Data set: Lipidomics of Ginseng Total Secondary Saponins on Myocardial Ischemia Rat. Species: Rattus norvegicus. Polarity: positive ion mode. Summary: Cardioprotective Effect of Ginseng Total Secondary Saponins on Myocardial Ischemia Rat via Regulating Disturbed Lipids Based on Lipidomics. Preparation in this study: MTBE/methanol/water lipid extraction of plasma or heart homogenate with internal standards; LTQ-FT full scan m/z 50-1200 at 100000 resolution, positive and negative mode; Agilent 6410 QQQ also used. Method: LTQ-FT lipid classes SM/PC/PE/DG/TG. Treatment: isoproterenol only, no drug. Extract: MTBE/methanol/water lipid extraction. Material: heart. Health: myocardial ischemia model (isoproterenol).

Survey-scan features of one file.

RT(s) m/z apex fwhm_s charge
677 930.525 1.8e4 7 -
678 702.497 3.8e4 16 -
678 835.521 1.7e4 4 -
678 942.546 3.3e5 6 1
678 925.520 1.7e5 6 1
678 814.577 1.1e5 7 1
678 947.501 4.1e4 5 1
679 856.510 2.9e4 6 -
681 696.537 3.0e4 8 -
681 927.661 2.2e4 7 -
687 526.483 1.7e4 6 -
688 927.661 1.2e4 6 -
689 882.525 6.6e5 18 1
689 866.502 1.8e5 18 1
689 887.480 8.7e4 19 1
689 793.599 3.8e4 8 -
689 865.463 1.9e4 5 -
690 809.621 3.9e4 6 -
690 599.503 4.5e4 14 1
691 865.498 3.7e5 19 -
691 441.262 1.7e4 11 -
695 801.552 7.7e4 5 1
695 836.543 1.9e4 6 -
698 868.509 3.1e4 10 -
699 944.563 1.8e4 4 -
699 810.625 1.7e4 6 -
702 679.511 1.4e5 10 1
702 792.595 8.1e4 20 -
702 927.661 2.8e4 9 1
704 878.569 1.9e5 5 1
704 675.543 1.5e5 5 1
705 865.498 3.5e5 5 1
705 887.480 2.4e5 5 1
705 703.575 9.2e4 6 -
705 701.493 7.1e4 14 1
705 599.503 3.8e4 4 -
706 778.538 2.2e5 5 1
706 867.516 1.2e5 5 1
706 889.497 1.1e5 4 -
706 814.577 1.0e5 12 1
706 884.542 7.8e4 7 -
707 701.558 1.8e6 5 1
707 723.540 1.3e5 5 1
708 780.553 3.5e5 5 1
709 804.553 4.5e5 8 1
709 826.534 5.9e4 4 -
709 885.545 3.7e4 6 -
711 854.568 6.8e5 5 1
711 876.551 8.7e4 4 -
711 719.514 5.7e4 4 -
711 721.511 2.6e4 5 -
712 704.522 2.6e4 4 -
713 896.540 1.3e5 5 1
713 879.514 5.9e4 5 1
713 771.517 2.3e4 5 -
714 830.568 9.0e5 7 1
714 788.543 1.8e5 5 1
714 754.537 1.3e5 5 1
714 599.503 4.7e4 5 -
714 415.284 2.4e4 5 -
715 808.512 2.2e4 5 -
716 792.595 5.8e4 12 1
716 852.551 3.8e4 7 1
717 730.537 2.2e5 5 1
717 689.558 6.0e4 5 -
717 680.515 4.4e4 4 -
717 762.506 3.9e4 5 -
718 792.554 2.9e4 5 -
719 876.559 4.4e4 5 -
720 780.553 4.5e5 7 1
720 788.521 2.3e5 5 1
722 756.553 4.8e5 6 1
722 829.554 4.0e4 6 -
723 902.574 4.9e4 5 1
724 878.574 3.9e4 5 -
726 782.568 2.5e6 6 1
727 768.553 1.4e5 5 -
729 806.568 4.0e6 6 1
729 403.284 1.1e5 5 2
729 744.553 9.8e4 5 -
730 828.550 7.7e4 12 -
730 725.556 5.1e4 6 -
731 703.574 2.1e6 7 1
731 740.522 2.6e5 5 1
732 832.584 7.0e5 5 1
732 706.537 2.8e5 5 1
733 770.569 3.6e4 4 -
734 764.522 9.6e5 5 1
734 729.590 2.1e5 5 1
735 810.590 1.0e5 11 -
736 732.553 4.5e5 5 1
737 782.568 6.3e6 5 1
739 790.537 1.3e5 5 -
740 904.590 1.2e5 4 -
741 758.568 4.0e6 5 1
741 808.584 6.8e5 13 1
744 784.584 3.1e6 6 1
744 740.522 3.6e5 4 1
747 716.522 4.1e5 4 1
747 766.537 2.5e5 7 1
748 796.584 3.3e5 4 1
749 746.569 8.0e4 4 -
749 768.589 5.0e5 4 1
749 742.537 4.9e5 4 1
750 834.599 3.5e6 5 1
751 772.584 2.6e5 5 1
752 794.605 1.7e5 4 1
752 744.590 7.7e4 5 -
755 734.568 2.1e6 4 1
755 731.605 4.9e5 5 1
756 792.553 5.7e5 7 1
756 836.616 3.5e5 5 1
757 760.584 1.9e6 7 1
759 810.599 5.0e6 5 1
759 405.300 1.7e5 5 -
763 786.599 8.1e6 6 1
766 768.553 1.4e6 5 1
766 634.540 7.7e5 4 1
766 836.615 2.0e5 4 -
766 718.538 8.1e4 4 -
766 786.536 2.4e4 5 -
767 812.616 6.2e5 6 1
767 748.585 6.7e4 4 -
768 824.615 2.8e5 5 1
768 720.589 2.5e5 5 1
769 744.553 1.2e6 5 1
769 774.600 2.0e5 5 1
771 838.631 6.1e5 4 1
771 746.605 6.0e5 5 1
771 800.615 2.8e5 4 1
771 794.568 2.2e5 4 1
771 796.621 1.1e5 5 -
771 771.636 6.1e4 4 -
772 770.570 8.0e4 4 -
773 782.568 9.5e4 6 1
775 758.568 5.3e4 9 1
775 762.600 1.1e6 5 1
776 796.584 3.0e5 4 1
777 788.614 7.3e6 6 1
777 759.637 8.2e5 6 1
777 826.571 7.4e4 5 -
777 660.555 3.9e4 6 -
778 789.676 3.1e4 4 -
780 811.668 5.2e5 6 1
780 814.631 3.3e5 6 1
780 824.651 4.3e4 5 -
781 785.652 4.8e5 5 1
781 610.540 1.1e5 3 -
782 636.555 4.1e5 5 1
783 644.561 1.0e5 5 -
784 634.539 3.2e4 5 -
784 746.568 3.9e5 6 1
784 840.645 3.5e4 12 -
785 686.571 1.3e5 5 1
786 802.631 1.3e5 5 -
787 773.652 3.1e5 5 1
787 748.620 1.4e5 5 -
788 774.638 3.5e4 7 -
789 663.453 6.1e5 5 1
789 723.510 9.0e4 4 -
789 731.489 6.7e4 5 -
790 680.479 1.4e6 5 1
790 799.668 2.6e5 7 1
792 688.586 7.3e4 7 -
793 662.571 1.5e6 5 1
793 667.526 1.8e5 5 1
793 683.500 1.6e5 6 1
793 679.511 1.1e5 8 -
793 645.545 6.3e4 8 -
794 816.647 1.1e5 6 1
794 946.718 7.8e4 5 -
794 790.632 7.6e4 5 -
796 612.556 1.1e5 6 -
796 520.509 3.2e4 5 -
798 813.683 2.2e6 6 1
798 638.571 5.5e5 5 1
798 809.650 6.5e4 5 -
798 835.665 6.4e4 7 -
798 648.629 6.2e4 6 -
798 406.842 5.8e4 5 -
798 643.527 4.8e4 6 -
798 842.662 4.6e4 6 -
799 787.668 1.7e6 5 1
799 659.500 7.5e4 6 -
800 783.573 1.9e4 12 -
800 813.727 1.4e4 8 -
801 664.587 4.1e4 9 -
802 594.582 8.8e4 5 1
803 646.613 1.4e5 5 1
803 620.597 1.1e5 5 1
803 648.592 9.7e4 4 -
805 690.602 4.6e4 5 1
805 960.734 2.6e4 5 -
805 674.608 2.5e4 5 -
805 815.703 2.2e4 4 -
806 782.568 2.8e4 9 -
806 789.685 2.0e4 5 -
808 654.566 2.2e4 5 -
809 823.665 5.5e4 6 1
809 701.511 3.6e4 5 -
